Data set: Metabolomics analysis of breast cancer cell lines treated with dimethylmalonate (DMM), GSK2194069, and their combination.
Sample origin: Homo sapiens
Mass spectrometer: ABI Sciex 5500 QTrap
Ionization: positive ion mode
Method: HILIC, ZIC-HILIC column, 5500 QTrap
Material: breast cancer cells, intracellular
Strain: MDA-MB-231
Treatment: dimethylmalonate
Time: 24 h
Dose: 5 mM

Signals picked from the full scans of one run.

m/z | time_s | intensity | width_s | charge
69.070 | 262 | 1.8e6 | 12 | -
86.096 | 263 | 2.0e6 | 22 | -
122.027 | 285 | 2.1e4 | 16 | -
90.055 | 377 | 1.4e6 | 14 | -
90.055 | 400 | 1.4e6 | 14 | -
122.027 | 412 | 1.5e5 | 20 | -
76.039 | 414 | 2.8e5 | 13 | -
60.080 | 610 | 2.9e5 | 18 | -
60.080 | 708 | 1.6e3 | 11 | -
